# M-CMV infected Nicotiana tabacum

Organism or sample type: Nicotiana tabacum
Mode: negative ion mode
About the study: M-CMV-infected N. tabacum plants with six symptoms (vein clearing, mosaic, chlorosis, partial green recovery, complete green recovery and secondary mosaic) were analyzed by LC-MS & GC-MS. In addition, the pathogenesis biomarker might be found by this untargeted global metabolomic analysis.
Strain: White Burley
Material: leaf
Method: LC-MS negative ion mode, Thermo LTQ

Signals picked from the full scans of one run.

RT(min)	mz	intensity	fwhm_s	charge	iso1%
0.55	190.9	7.3e5	2	1	7
0.56	173.0	3.8e4	3	1	7
0.56	95.2	3.0e4	5	-	-
0.58	288.9	3.5e4	3	-	-
0.59	132.9	3.4e6	3	1	4
0.59	266.8	8.9e4	3	1	8
0.59	275.0	6.6e4	3	1	11
0.60	194.8	2.3e5	2	1	3
0.60	230.9	1.4e5	2	1	5
0.60	115.2	5.9e4	3	-	-
0.60	145.0	4.8e4	3	-	-
0.60	103.1	4.2e4	3	-	-
0.60	274.1	2.3e4	3	-	-
0.60	117.3	2.1e4	3	-	-
0.60	292.8	1.8e4	3	-	-
0.60	259.0	1.0e4	3	-	-
0.60	357.0	8.7e3	3	-	-
0.60	364.4	6.5e3	1	-	-
0.60	142.9	6.3e3	3	-	-
0.60	123.4	5.7e3	2	-	-
0.60	328.9	4.9e3	4	-	-
0.61	243.9	1.6e4	2	-	-
0.61	333.2	8.7e3	2	-	-
0.62	135.0	2.5e5	2	1	10
0.62	97.1	2.5e5	3	1	4
0.62	146.0	2.0e5	2	1	14
0.62	209.0	1.1e5	2	-	-
0.62	105.1	2.8e4	2	-	-
0.62	306.8	2.4e4	1	1	9
0.62	81.1	2.1e4	2	-	-
0.62	342.7	1.4e4	3	-	-
0.62	233.0	1.3e4	3	-	-
0.62	201.1	9.7e3	2	-	-
0.62	277.0	9.2e3	2	-	-
0.62	565.2	8.6e3	2	-	-
0.62	269.0	8.3e3	2	-	-
0.62	83.0	7.6e3	1	-	-
0.62	424.8	6.2e3	2	-	-
0.62	344.9	5.0e3	2	-	-
0.63	198.0	2.1e4	2	1	11
0.63	254.1	1.0e4	2	-	-
0.63	292.0	7.7e3	3	-	-
0.63	184.0	7.1e3	2	-	-
0.63	171.0	7.0e3	2	-	-
0.63	271.0	6.5e3	3	-	-
0.63	220.0	5.2e3	2	-	-
0.63	234.1	4.9e3	3	-	-
0.63	125.0	1.4e5	3	1	4
0.63	236.0	1.3e4	2	-	-
0.63	137.9	1.1e4	2	-	-
0.63	236.9	1.1e4	2	-	-
0.63	235.0	9.4e3	2	-	-
0.63	438.8	6.9e3	2	1	40
0.63	336.9	6.9e3	3	-	-
0.63	247.0	6.2e3	5	-	-
0.63	309.9	6.1e3	2	-	-
0.63	237.9	5.0e3	1	-	-
0.64	210.0	2.0e4	2	1	24
0.64	337.9	6.4e3	2	-	-
0.65	163.0	3.1e5	2	1	5
0.65	263.8	7.1e4	2	1	13
0.65	262.8	5.3e4	2	-	-
0.65	364.8	3.5e4	2	1	22
0.65	363.7	3.0e4	2	-	-
0.65	465.7	2.6e4	2	1	29
0.65	463.7	1.6e4	2	-	-
0.65	566.7	1.5e4	2	1	38
0.65	603.8	1.0e4	3	-	-
0.65	768.6	1.0e4	2	1	51
0.65	568.7	8.4e3	2	-	-
0.65	504.8	6.4e3	2	-	-
0.65	669.7	6.1e3	2	1	37
0.65	868.3	5.7e3	3	-	-
0.65	706.7	5.3e3	2	-	-
0.65	605.7	5.1e3	2	1	33
0.65	162.0	1.7e5	2	-	-
0.65	261.9	4.1e4	2	-	-
0.65	131.0	3.3e4	2	-	-
0.65	464.7	2.6e4	2	-	-
0.65	362.7	2.4e4	2	-	-
0.65	260.9	2.0e4	5	-	-
0.65	565.8	1.9e4	2	-	-
0.65	502.8	1.5e4	2	1	35
0.65	361.8	1.4e4	3	-	-
0.65	501.6	1.2e4	2	-	-
0.65	603.6	1.1e4	3	-	-
0.65	667.7	1.1e4	2	1	51
0.65	400.6	1.1e4	2	-	-
0.65	467.8	9.0e3	2	1	24
0.65	602.6	8.7e3	2	-	-
0.65	704.7	8.2e3	2	1	38
0.65	703.7	7.8e3	2	-	-
0.65	500.7	7.6e3	2	-	-
0.65	130.1	7.4e3	2	-	-
0.65	805.5	7.4e3	3	1	40
0.65	869.5	7.1e3	2	1	39
0.65	401.8	7.0e3	3	1	43
0.65	770.7	6.8e3	2	-	-
0.65	301.0	6.4e3	2	-	-
0.65	399.7	6.2e3	2	-	-
0.65	871.6	6.1e3	3	1	51
0.65	767.7	5.7e3	2	-	-
0.66	124.0	3.0e5	4	-	-
0.66	108.0	1.2e4	3	-	-
0.66	360.7	9.5e3	3	-	-
0.66	245.0	5.2e3	9	-	-
0.67	249.1	1.8e5	2	1	8
0.67	145.0	2.2e4	7	-	-
0.67	287.0	2.1e4	2	1	22
0.67	118.1	8.4e3	3	-	-
0.67	323.9	8.4e3	2	-	-
0.67	449.0	7.7e3	3	1	36
0.67	387.0	6.4e3	2	-	-
0.67	246.0	6.3e3	3	-	-
0.67	387.9	6.2e3	2	1	37
0.67	386.0	6.2e3	2	-	-
0.68	372.3	4.7e4	2	-	-
0.68	191.1	4.5e4	2	1	13
0.68	286.0	2.9e4	3	-	-
0.68	248.2	2.8e4	2	-	-
0.68	410.1	2.3e4	2	-	-
0.68	268.0	1.8e4	3	-	-
0.68	231.2	1.4e4	2	-	-
0.68	224.0	1.4e4	3	-	-
0.68	381.3	1.3e4	2	-	-
0.68	285.1	1.2e4	3	-	-
0.68	149.1	1.1e4	7	-	-
0.68	332.1	1.1e4	2	-	-
0.68	636.1	9.3e3	2	-	-
0.68	349.1	7.9e3	2	1	31
0.68	511.0	7.9e3	2	-	-
0.68	270.1	7.3e3	3	-	-
0.68	380.2	6.2e3	2	-	-
0.68	183.1	5.5e3	3	-	-
0.68	448.3	5.2e3	2	-	-
0.68	305.2	4.9e3	2	-	-
0.68	186.1	4.7e5	2	1	8
0.68	185.2	1.5e5	2	-	-
0.68	373.1	1.0e5	2	1	20
0.68	232.1	4.4e4	2	1	22
0.68	184.2	3.9e4	3	-	-
0.68	411.1	3.8e4	2	1	20
0.68	97.0	3.2e4	14	-	-
0.68	167.1	2.2e4	2	-	-
0.68	366.1	2.0e4	2	-	-
0.68	222.1	1.9e4	2	-	-
0.68	105.1	1.7e4	3	-	-
0.68	404.0	9.7e3	3	1	27
0.68	129.1	9.6e3	9	-	-
0.68	168.2	9.4e3	3	-	-
0.68	371.1	9.3e3	2	-	-
0.68	225.1	8.7e3	3	-	-
0.68	166.1	8.6e3	3	-	-
0.68	92.1	8.4e3	21	-	-
0.68	88.1	7.8e3	7	-	-
0.68	284.2	7.1e3	3	-	-
0.68	117.1	7.0e3	8	-	-
0.68	104.1	6.8e3	3	-	-
0.68	433.1	6.3e3	2	-	-
0.68	102.1	6.2e3	9	-	-
0.68	348.1	5.7e3	2	-	-
0.68	148.1	5.4e3	3	-	-
0.69	179.1	1.1e5	3	1	7
0.69	133.0	6.1e4	5	-	-
0.69	99.0	1.8e4	3	-	-
0.69	209.1	1.0e4	4	-	-
0.69	151.2	5.6e3	4	-	-
0.70	242.1	2.1e4	4	1	11
0.70	207.9	1.4e4	2	-	-
0.70	278.9	7.6e3	3	-	-
0.70	226.0	5.1e3	3	-	-
0.71	87.0	2.6e4	3	-	-
0.71	175.0	8.2e3	2	1	17
0.71	121.1	6.5e3	23	-	-
0.71	364.0	7.0e3	2	-	-
0.71	134.1	5.5e3	7	-	-
0.71	103.1	5.5e3	8	-	-
0.72	160.9	1.3e5	8	-	-
0.72	135.0	4.0e4	4	-	-
0.72	260.8	3.1e4	6	-	-
0.73	91.0	3.6e4	5	-	-
0.73	360.7	8.3e3	4	-	-
0.73	200.8	7.9e3	8	-	-
0.73	355.1	6.2e3	3	1	35
0.73	137.1	5.2e3	5	-	-
0.73	298.8	5.0e3	7	-	-
0.73	218.9	4.9e3	14	-	-
0.75	258.9	7.3e3	3	-	-
0.75	114.1	4.9e3	3	-	-
0.75	415.2	3.8e4	2	1	11
0.75	453.1	1.3e4	2	1	19
0.75	416.2	7.5e3	3	1	35
0.75	256.6	5.5e3	7	-	-
0.76	253.1	2.6e4	2	1	14
0.78	158.1	6.7e3	3	-	-
0.79	173.1	5.3e3	4	-	-
0.80	119.0	1.1e4	23	-	-
0.87	116.1	1.1e4	4	-	-
0.89	174.1	5.0e3	3	-	-
1.01	222.7	1.4e4	19	-	-
